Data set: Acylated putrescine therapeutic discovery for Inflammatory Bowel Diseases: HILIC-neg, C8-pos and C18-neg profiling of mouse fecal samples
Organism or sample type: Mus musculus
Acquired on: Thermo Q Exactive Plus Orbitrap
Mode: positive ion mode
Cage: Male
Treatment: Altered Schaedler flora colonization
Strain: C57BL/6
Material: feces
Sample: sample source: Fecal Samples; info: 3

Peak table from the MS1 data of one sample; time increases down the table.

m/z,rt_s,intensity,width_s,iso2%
645.464,283,2.7e5,4,-
623.451,283,2.4e5,7,-
395.276,283,2.1e5,4,-
428.336,285,6.9e5,8,-
569.338,285,5.4e5,3,-
558.378,285,4.2e5,3,-
584.394,285,3.0e5,4,-
690.463,285,2.9e5,4,-
456.331,285,2.8e5,6,-
530.346,285,2.6e5,3,32
523.245,285,1.0e6,3,9
472.363,285,5.6e5,8,-
527.316,285,5.6e5,4,-
511.285,285,4.7e5,3,-
351.179,285,3.2e5,3,-
986.597,285,2.6e5,2,21
666.449,285,2.6e5,5,-
533.267,285,2.5e5,3,-
479.312,285,2.4e5,7,-
384.310,286,5.7e5,9,-
467.278,286,3.4e5,3,-
600.467,286,3.2e5,4,-
556.441,286,5.5e5,8,-
311.257,286,4.7e5,4,-
689.961,286,4.4e5,5,-
513.418,286,3.7e5,8,-
286.273,286,2.3e5,6,-
429.340,286,2.3e5,8,-
412.305,286,2.2e5,6,-
234.950,286,2.1e5,70,-
329.268,286,9.9e5,4,-
487.338,286,2.2e5,4,-
237.221,287,2.6e5,9,-
638.452,287,2.5e5,6,-
363.196,287,3.6e5,6,-
660.465,287,2.0e5,6,-
681.474,287,2.9e5,5,-
659.461,288,5.7e5,5,-
365.304,288,5.4e5,4,-
399.357,288,4.2e5,7,-
387.286,288,2.7e5,3,-
385.178,288,2.3e5,5,-
421.339,288,2.1e5,7,-
615.436,288,9.5e5,6,-
637.449,288,8.1e5,6,-
312.362,288,4.0e5,3,-
593.423,288,1.2e6,6,-
546.355,288,2.0e5,4,-
527.886,289,3.7e5,6,-
712.476,289,2.8e5,5,-
481.328,289,3.4e5,4,-
571.410,289,1.1e6,6,-
549.397,289,6.2e5,6,-
711.975,289,3.5e5,5,-
358.331,289,3.5e5,4,-
527.384,290,5.8e5,8,-
302.937,290,2.2e5,45,-
237.074,290,8.5e5,14,-
449.153,290,4.3e5,12,-
238.067,290,3.6e5,14,-
549.899,290,3.5e5,6,-
572.414,290,2.5e5,6,-
252.045,291,2.8e5,12,-
402.215,291,2.0e5,6,-
410.373,292,4.0e5,5,-
390.277,292,2.4e5,4,-
586.308,292,4.9e5,3,-
382.342,292,2.8e5,4,-
534.295,292,2.8e5,3,-
629.432,292,2.3e5,6,-
501.354,292,4.7e5,10,-
362.245,292,3.0e5,4,-
695.470,292,2.8e5,7,-
580.292,292,2.5e5,4,-
476.274,293,2.5e5,3,-
314.341,293,1.1e6,4,-
695.971,293,2.2e5,5,-
607.420,293,2.6e5,6,-
585.909,293,2.5e5,6,-
674.485,293,2.5e5,6,-
452.373,293,2.4e5,4,-
350.303,294,2.2e5,4,-
457.328,294,1.1e6,7,-
408.344,294,8.6e5,7,-
328.320,294,2.2e5,5,-
386.362,294,6.7e5,8,-
585.407,294,3.3e5,6,-
417.336,294,2.6e5,6,-
285.221,294,2.5e5,5,-
652.472,294,2.3e5,5,-
376.318,295,1.1e6,9,-
280.263,296,5.1e5,8,-
718.982,296,4.0e5,4,-
552.332,296,2.4e5,4,-
355.224,296,2.1e5,4,-
374.362,297,5.1e5,4,-
392.313,297,4.2e5,9,-
479.675,297,2.5e5,2,-
426.337,297,2.3e5,5,-
334.294,297,9.2e5,4,-
439.236,297,6.7e5,4,-
693.526,297,5.1e5,3,-
710.495,297,3.6e5,5,-
701.512,297,3.1e5,3,15
425.286,297,2.1e5,6,-
425.265,298,4.9e5,5,-
507.224,298,4.1e5,5,-
265.252,298,3.6e5,4,-
416.317,298,2.8e5,4,-
421.272,298,9.3e5,5,-
281.247,298,7.6e5,3,-
666.470,298,7.3e5,6,-
411.326,298,5.7e5,4,-
748.588,298,5.0e5,3,-
504.315,298,4.9e5,4,-
733.576,298,4.5e5,2,-
403.304,298,2.7e5,6,-
381.280,298,2.6e5,4,-
575.211,298,2.5e5,3,-
431.392,298,2.4e5,2,-
696.557,298,2.1e5,2,-
731.542,298,1.2e6,3,11
397.310,298,8.7e5,5,-
453.252,298,3.5e5,3,-
521.239,298,2.2e5,4,-
738.531,299,8.2e5,3,-
775.599,299,7.2e5,3,14
526.431,299,6.0e5,11,-
688.482,299,5.0e5,6,-
417.277,299,4.3e5,7,-
483.408,299,2.9e5,13,-
755.502,299,2.4e5,3,-
350.326,299,6.9e5,10,-
430.389,299,6.6e5,4,-
445.253,299,5.6e5,4,-
509.270,299,4.0e5,3,-
404.265,299,3.4e5,7,-
741.497,299,2.9e5,6,-
422.275,299,2.4e5,5,-
556.906,299,2.4e5,7,-
644.958,299,7.4e5,5,-
645.460,299,2.9e5,6,-
420.276,299,2.4e5,5,-
384.346,299,2.3e5,5,-
570.457,299,3.6e5,10,-
556.405,300,4.8e5,7,-
740.995,300,3.7e5,6,-
289.273,300,3.5e5,18,-
379.284,300,3.1e5,4,-
396.310,300,2.6e5,3,-
400.377,300,2.1e5,5,-
622.444,300,1.2e6,6,-
403.262,300,1.2e6,8,-
644.457,300,1.1e6,5,-
482.404,300,9.9e5,13,-
401.266,300,8.2e5,4,-
402.266,300,4.2e5,7,-
377.324,300,4.0e5,10,-
333.299,300,3.1e5,13,-
435.346,300,2.8e5,8,-
419.236,300,2.4e5,7,-
600.431,300,1.1e6,6,-
462.297,300,6.1e5,4,-
415.321,300,2.2e5,5,-
578.418,301,5.0e5,6,-
368.259,301,4.3e5,10,-
459.344,302,8.8e5,5,-
322.271,302,6.4e5,4,-
372.347,302,4.3e5,10,-
371.101,302,3.2e5,6,-
725.522,302,2.0e5,5,-
437.362,303,7.5e5,5,-
346.277,303,6.3e5,8,-
365.266,303,3.3e5,4,-
658.452,303,2.1e5,6,-
480.308,304,1.0e6,3,4
328.266,304,8.1e5,13,-
279.231,304,4.9e5,4,-
617.384,304,4.8e5,3,-
595.403,304,3.9e5,3,-
379.320,304,3.9e5,3,-
317.187,304,3.7e5,2,17
320.258,304,3.7e5,3,-
614.428,304,3.5e5,6,-
311.255,304,2.7e5,4,-
724.491,304,2.2e5,5,-
238.067,304,3.4e5,10,-
636.441,304,2.9e5,6,-
703.507,304,2.8e5,5,-
623.402,304,2.5e5,3,-
467.169,304,2.0e5,6,-
685.372,304,2.0e5,3,-
511.519,304,1.1e6,4,-
279.248,304,1.0e6,5,-
469.345,305,1.2e6,5,-
428.373,305,7.0e5,4,-
385.166,305,7.0e5,5,-
399.181,305,2.6e5,5,-
257.261,305,2.4e5,5,-
512.523,305,4.1e5,3,-
453.153,305,3.0e5,5,-
391.182,305,2.7e5,5,-
391.320,305,1.0e6,7,-
491.327,305,9.3e5,6,-
533.501,305,7.0e5,3,-
287.305,305,7.0e5,5,-
354.336,305,6.5e5,6,-
413.302,305,3.8e5,7,-
294.219,305,3.1e5,5,-
748.003,305,2.7e5,6,-
681.494,305,2.5e5,5,-
429.376,305,2.1e5,4,-
449.153,307,2.8e5,10,-
608.522,307,8.6e5,5,14
252.045,307,2.2e5,9,-
427.281,307,3.4e5,3,-
495.307,307,2.8e5,4,-
427.303,308,3.4e5,5,-
770.016,308,2.2e5,5,-
270.279,308,8.6e5,4,-
718.005,308,3.0e5,6,-
484.347,308,2.5e5,5,-
466.388,309,6.4e5,3,-
600.323,309,2.4e5,3,-
594.307,309,2.1e5,3,-
739.516,309,2.0e5,4,-
695.490,309,6.6e5,5,-
469.672,309,2.4e5,5,-
514.014,309,2.0e5,1,-
431.351,310,9.4e5,5,-
651.966,310,8.7e5,6,-
717.502,310,4.1e5,6,-
449.302,310,2.4e5,5,-
673.477,310,7.1e5,6,-
266.172,310,5.0e5,6,-
293.178,310,3.7e5,3,-
361.166,310,3.2e5,2,-
630.454,310,2.7e5,3,-
470.006,310,2.6e5,3,-
403.281,310,2.3e5,2,-
407.315,310,7.2e5,4,-
485.270,310,5.3e5,2,-
353.199,310,2.7e5,2,-
315.231,310,2.3e5,3,-
484.682,310,2.2e5,5,-
480.316,311,6.1e5,3,-
483.223,311,5.4e5,3,-
623.455,311,3.5e5,2,-
708.540,311,2.9e5,2,-
399.326,311,2.4e5,2,-
691.443,311,2.3e5,1,-
709.538,311,1.2e6,3,-
421.252,311,1.1e6,4,-
700.588,311,1.1e6,3,-
629.953,311,6.7e5,5,-
397.272,311,4.9e5,5,-
723.553,311,2.8e5,2,-
699.590,311,2.8e5,1,-
479.317,311,2.2e5,3,-
398.326,311,2.2e5,1,-
331.444,311,2.4e5,1,-
674.483,311,2.3e5,5,-
489.241,311,2.3e5,2,-
482.360,312,1.1e6,3,-
601.334,312,5.2e5,4,-
726.603,312,4.8e5,2,-
297.278,312,3.8e5,3,-
607.940,312,2.6e5,4,-
643.448,312,3.5e5,2,-
443.314,312,3.5e5,1,-
416.239,312,6.2e5,2,-
669.546,312,6.1e5,2,-
289.273,312,4.6e5,2,-
953.730,312,4.4e5,2,-
678.564,312,3.2e5,2,-
583.323,313,6.1e5,4,-
429.252,313,1.2e6,8,-
707.501,313,1.1e6,7,-
709.509,313,5.8e5,2,-
259.253,314,5.4e5,2,-
1043.788,314,1.1e6,3,-
685.028,314,7.7e5,3,-
689.582,315,1.1e6,6,-
714.472,315,6.2e5,4,-
637.303,316,1.1e6,4,-
289.274,316,8.2e5,4,-
352.321,316,6.0e5,14,-
715.515,316,5.7e5,2,-
728.603,316,7.7e5,5,-
1043.787,317,1.2e6,2,-
282.278,317,9.6e5,8,-
669.546,317,7.3e5,2,-
652.538,317,6.0e5,2,-
483.223,317,6.8e5,3,-
413.306,317,4.9e5,2,-
387.326,318,1.1e6,5,-
331.123,318,5.1e5,2,-
289.293,318,3.8e5,33,-
357.280,318,1.1e6,3,-
751.530,318,3.8e5,2,-
489.019,318,3.7e5,5,-
239.243,318,3.3e5,2,-
700.588,318,1.2e6,3,-
480.315,318,6.8e5,4,-
551.211,318,3.7e5,1,-
285.242,318,2.4e5,5,-
353.289,319,9.4e5,6,-
747.027,319,4.2e5,3,-
681.489,319,4.1e5,2,-
408.367,319,3.9e5,5,-
677.551,319,3.5e5,3,-
364.341,319,2.8e5,4,-
371.295,319,5.9e5,4,-
708.541,319,2.8e5,3,-
482.323,319,3.8e5,3,-
703.502,319,3.3e5,2,-
518.704,319,3.3e5,3,-
485.271,319,3.2e5,5,-
636.962,319,2.8e5,3,-
726.604,320,9.5e5,3,-
441.252,320,4.2e5,3,-
353.284,320,5.0e5,5,-
503.694,320,3.2e5,5,-
447.269,320,3.1e5,3,-
578.436,320,2.5e5,4,-
393.336,320,1.1e6,4,-
724.512,320,6.7e5,5,-
540.446,320,5.1e5,4,-
584.473,320,4.7e5,3,-
737.608,320,3.8e5,2,-
717.458,320,3.3e5,2,-
533.045,320,2.3e5,2,-
395.255,320,8.6e5,5,-
702.498,320,7.0e5,5,-
506.360,320,6.8e5,4,-
423.288,320,4.4e5,2,-
506.331,320,3.4e5,2,-
383.295,320,2.5e5,3,-
592.364,320,2.4e5,2,-
553.713,320,2.4e5,3,-
327.008,320,2.4e5,3,-
780.634,320,2.1e5,3,-
348.281,320,2.1e5,5,-
489.354,321,5.5e5,1,-
538.703,321,3.6e5,3,-
467.279,321,3.5e5,5,-
636.460,321,3.2e5,5,-
504.029,321,2.3e5,3,-
414.338,321,1.1e6,3,-
680.486,321,8.9e5,5,-
496.420,321,4.5e5,3,-
279.159,321,3.6e5,30,-
413.342,321,3.3e5,4,-
331.257,321,3.1e5,3,-
597.520,321,2.8e5,4,-
474.678,321,2.4e5,1,-
399.326,321,5.5e5,4,-
675.486,321,3.9e5,3,-
314.305,321,3.3e5,5,-
508.377,322,5.3e5,3,-
779.631,322,4.2e5,4,-
725.013,322,4.1e5,4,-
752.619,322,4.0e5,4,-
330.336,322,3.9e5,31,-
427.389,322,3.5e5,5,-
733.518,322,3.1e5,5,-
1091.880,322,2.4e5,1,-
749.580,322,2.2e5,2,-
649.471,322,7.7e5,5,-
742.564,322,4.9e5,3,-
553.378,322,3.5e5,6,-
951.691,322,2.6e5,3,-
353.302,322,2.0e5,3,-
655.487,322,8.5e5,7,-
389.305,322,6.3e5,4,-
353.248,322,6.3e5,3,-
1055.809,322,3.1e5,4,-
1081.824,322,2.8e5,2,-
614.447,322,2.5e5,5,-
681.504,322,2.3e5,2,-
713.510,322,1.1e6,3,-
378.231,322,4.8e5,6,-
351.220,322,4.7e5,5,-
270.279,322,3.8e5,4,-
353.236,322,3.2e5,3,-
568.054,322,3.1e5,3,-
378.266,323,9.3e5,4,-
658.472,323,6.5e5,5,-
404.281,323,4.9e5,3,-
486.294,323,3.7e5,3,-
457.239,323,2.8e5,3,-
353.295,323,2.6e5,4,-
929.710,323,2.2e5,4,-
443.351,323,2.2e5,6,-
419.293,323,7.5e5,3,-
351.229,323,6.6e5,4,-
917.620,323,1.1e6,3,23
739.530,323,3.4e5,5,-
650.475,323,3.0e5,5,-
683.481,323,2.9e5,2,-
